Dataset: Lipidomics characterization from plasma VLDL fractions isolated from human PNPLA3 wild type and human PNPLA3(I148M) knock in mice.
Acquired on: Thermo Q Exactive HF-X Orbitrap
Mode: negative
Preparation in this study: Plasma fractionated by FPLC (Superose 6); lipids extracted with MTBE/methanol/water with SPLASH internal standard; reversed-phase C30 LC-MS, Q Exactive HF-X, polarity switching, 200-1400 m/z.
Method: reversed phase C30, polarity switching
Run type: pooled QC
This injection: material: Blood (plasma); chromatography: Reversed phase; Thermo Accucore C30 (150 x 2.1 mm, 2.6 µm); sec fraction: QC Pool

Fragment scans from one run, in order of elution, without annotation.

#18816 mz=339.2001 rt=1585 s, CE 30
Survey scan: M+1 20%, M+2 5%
212.077 43
212.095 14
212.112 11
228.828 12
339.200 100

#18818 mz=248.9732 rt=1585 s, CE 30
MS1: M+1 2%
248.897 1
248.943 1
248.973 100
249.003 1
249.040 1

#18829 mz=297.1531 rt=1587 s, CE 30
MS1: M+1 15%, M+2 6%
93.124 3
154.059 4
187.124 4
297.153 100

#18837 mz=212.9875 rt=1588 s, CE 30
62.959 3
63.023 3
73.969 3
78.918 3
112.985 21
118.923 11
127.870 3
128.009 100
168.989 27

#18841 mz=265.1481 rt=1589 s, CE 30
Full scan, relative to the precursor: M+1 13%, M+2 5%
65.925 10
213.155 47
213.168 14
259.019 9
265.148 100

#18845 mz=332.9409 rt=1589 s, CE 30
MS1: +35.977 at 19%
60.998 47
65.914 50
86.077 46
115.919 100
158.974 58
166.821 53
169.188 49
212.153 88
212.173 65
270.209 61
313.674 54

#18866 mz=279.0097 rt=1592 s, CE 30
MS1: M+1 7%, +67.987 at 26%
128.009 100
141.930 8
185.154 9
213.022 11
213.047 14
232.925 11

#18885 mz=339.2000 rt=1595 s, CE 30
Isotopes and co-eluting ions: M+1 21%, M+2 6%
78.910 6
159.063 7
206.030 6
212.069 18
212.087 11
253.034 6
339.200 100

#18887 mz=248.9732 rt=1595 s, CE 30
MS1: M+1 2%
247.840 1
248.900 1
248.942 1
248.950 1
248.973 100
248.997 1
249.003 1

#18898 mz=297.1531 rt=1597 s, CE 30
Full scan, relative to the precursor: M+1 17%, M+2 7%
70.958 4
171.989 3
232.924 4
237.076 4
297.153 100

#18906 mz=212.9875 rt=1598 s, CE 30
61.987 5
112.985 22
113.890 4
118.923 12
128.009 100
168.988 23
196.008 4

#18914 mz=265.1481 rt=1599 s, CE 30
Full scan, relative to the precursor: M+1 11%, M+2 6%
71.073 9
136.936 9
221.214 9
262.715 8
265.148 100

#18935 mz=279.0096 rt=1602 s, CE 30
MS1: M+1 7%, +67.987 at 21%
53.072 7
59.027 6
62.047 8
73.909 7
91.935 7
122.916 8
124.135 7
128.009 100
213.012 11
213.032 16
232.925 14

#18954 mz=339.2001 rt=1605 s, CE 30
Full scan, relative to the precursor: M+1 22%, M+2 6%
58.036 5
74.029 5
208.091 6
208.769 6
212.060 8
212.081 11
231.265 5
331.241 5
339.200 100

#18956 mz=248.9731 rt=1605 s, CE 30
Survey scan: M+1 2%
247.838 1
248.901 1
248.942 1
248.973 100
248.997 1
249.003 1

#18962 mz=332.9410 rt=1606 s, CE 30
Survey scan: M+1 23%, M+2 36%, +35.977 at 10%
51.016 53
63.006 48
100.933 95
156.047 47
158.975 56
212.149 100
212.167 100
308.935 56

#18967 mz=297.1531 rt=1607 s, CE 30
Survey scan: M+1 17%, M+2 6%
58.013 3
69.013 3
163.797 3
269.053 4
292.980 4
297.153 100

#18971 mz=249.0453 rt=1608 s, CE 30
248.942 1
248.973 100
249.003 1
249.048 1

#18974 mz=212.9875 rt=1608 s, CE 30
68.995 4
90.867 3
112.985 17
118.923 10
119.142 4
128.009 100
168.989 23

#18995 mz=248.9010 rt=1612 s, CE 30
248.901 1
248.942 1
248.973 100
249.003 1

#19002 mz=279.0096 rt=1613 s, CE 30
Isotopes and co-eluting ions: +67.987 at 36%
71.892 9
128.009 100
148.956 9
213.020 16
213.035 11
232.924 16
245.000 9

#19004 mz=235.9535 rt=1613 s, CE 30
61.987 100
65.924 8
69.062 7
120.980 7
213.973 15
213.988 29
222.091 8

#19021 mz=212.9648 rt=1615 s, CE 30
442.229 79
484.000 69
505.739 71
513.498 77
595.912 100
614.212 71
638.833 72
669.810 70
674.912 81
708.237 73
771.314 72
1093.342 90
1488.970 77
1975.729 99
2514.671 95
3068.184 92
3857.951 93

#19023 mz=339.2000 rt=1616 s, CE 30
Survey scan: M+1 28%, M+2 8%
164.065 5
212.059 4
212.076 18
212.093 6
339.200 100

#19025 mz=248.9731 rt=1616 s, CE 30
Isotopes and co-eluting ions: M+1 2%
248.901 1
248.943 1
248.973 100
249.003 1

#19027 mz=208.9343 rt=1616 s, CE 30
51.987 77
97.103 93
121.029 100
132.012 89
180.965 98

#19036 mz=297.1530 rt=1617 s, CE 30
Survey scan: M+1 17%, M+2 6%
55.914 4
81.008 4
101.072 4
102.125 4
138.955 4
149.098 4
297.153 100

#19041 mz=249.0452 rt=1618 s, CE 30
247.839 1
248.901 1
248.942 1
248.973 100
248.997 1
249.003 1

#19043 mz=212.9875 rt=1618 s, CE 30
54.927 4
57.002 3
68.051 3
78.986 4
112.985 21
118.923 10
128.009 100
166.993 5
168.989 33
180.908 4
181.035 4
205.970 4

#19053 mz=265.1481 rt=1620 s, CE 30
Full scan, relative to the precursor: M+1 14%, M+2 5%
96.959 12
157.832 12
237.237 10
265.148 100

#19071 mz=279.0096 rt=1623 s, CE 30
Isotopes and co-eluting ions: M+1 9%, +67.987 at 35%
104.960 9
128.009 100
131.936 9
152.848 8
213.008 9
213.030 15

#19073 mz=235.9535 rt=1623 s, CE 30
61.987 100
106.765 7
119.518 7
127.820 8
137.812 7
146.228 8
169.366 9
194.106 9
207.574 7
213.982 22
214.491 17
214.502 19
225.424 8
226.586 8
232.557 8

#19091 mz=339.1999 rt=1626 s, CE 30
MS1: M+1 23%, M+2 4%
107.844 5
165.889 5
226.866 5
227.246 6
246.148 5
290.232 6
327.856 5
339.200 100

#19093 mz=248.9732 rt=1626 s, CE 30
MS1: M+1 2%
248.902 1
248.943 1
248.949 1
248.973 100
248.997 1
249.004 1

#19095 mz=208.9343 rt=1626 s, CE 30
50.934 47
85.006 54
102.958 57
112.985 100
142.043 53
142.998 60
167.065 63

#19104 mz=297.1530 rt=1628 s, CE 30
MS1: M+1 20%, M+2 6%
56.959 3
80.015 4
116.078 4
147.077 3
180.863 4
207.095 4
260.865 4
297.153 100

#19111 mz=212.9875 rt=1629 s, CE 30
65.951 4
112.985 29
118.923 11
128.009 100
168.989 22

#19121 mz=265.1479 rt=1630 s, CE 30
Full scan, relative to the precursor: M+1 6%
96.959 24
106.869 12
117.004 9
118.987 10
131.057 9
152.862 10
153.015 9
171.079 10
265.148 100

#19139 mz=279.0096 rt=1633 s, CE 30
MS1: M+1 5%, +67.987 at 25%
113.065 7
119.871 7
128.009 100
129.023 7
213.005 8
213.027 10
232.924 14
250.870 6
250.902 7
275.148 7

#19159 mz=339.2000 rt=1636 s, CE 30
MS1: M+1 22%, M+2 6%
109.077 5
165.129 6
212.048 10
212.060 10
212.075 31
212.088 6
280.048 6
339.199 100

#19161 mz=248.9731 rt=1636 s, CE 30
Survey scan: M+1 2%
248.908 1
248.942 1
248.973 100
249.003 1
249.047 1

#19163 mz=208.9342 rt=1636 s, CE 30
52.995 53
112.985 100
114.100 61
160.135 60

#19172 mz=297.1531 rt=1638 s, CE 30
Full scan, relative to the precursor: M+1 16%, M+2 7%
50.072 3
120.125 4
197.917 4
268.270 3
297.153 100

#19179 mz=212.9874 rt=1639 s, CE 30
68.995 4
112.985 17
118.923 10
128.009 100
157.977 4
166.993 3
168.988 21
169.123 5
210.851 3

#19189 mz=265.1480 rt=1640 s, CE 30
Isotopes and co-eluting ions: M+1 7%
61.002 9
64.966 9
89.037 11
96.073 8
96.959 16
104.052 8
206.158 9
250.105 9
265.148 100

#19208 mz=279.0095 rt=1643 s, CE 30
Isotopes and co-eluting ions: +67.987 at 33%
81.028 6
119.955 7
128.009 100
144.958 7
149.166 7
153.927 7
202.950 8
213.010 8
213.033 13
232.924 8
252.298 8

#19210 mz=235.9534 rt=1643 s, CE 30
61.987 100
69.043 7
73.955 8
106.029 8
136.855 10
213.967 10
213.986 12

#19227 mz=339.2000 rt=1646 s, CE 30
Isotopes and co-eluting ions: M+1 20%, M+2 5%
53.009 7
80.939 6
101.058 7
102.012 6
105.868 6
158.858 6
174.068 6
204.825 7
212.052 6
212.074 15
234.737 7
339.200 100

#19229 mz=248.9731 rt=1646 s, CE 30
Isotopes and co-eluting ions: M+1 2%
248.943 1
248.973 100
248.997 1
249.004 1
249.045 1

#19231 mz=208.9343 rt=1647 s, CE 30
59.954 50
79.009 62
82.116 59
90.946 54
112.984 100
124.014 55

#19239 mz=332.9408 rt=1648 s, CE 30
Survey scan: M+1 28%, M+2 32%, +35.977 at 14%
58.057 32
100.932 61
101.995 34
115.919 71
162.189 30
162.199 35
212.130 34
212.150 100
212.166 38
221.267 36
289.335 36
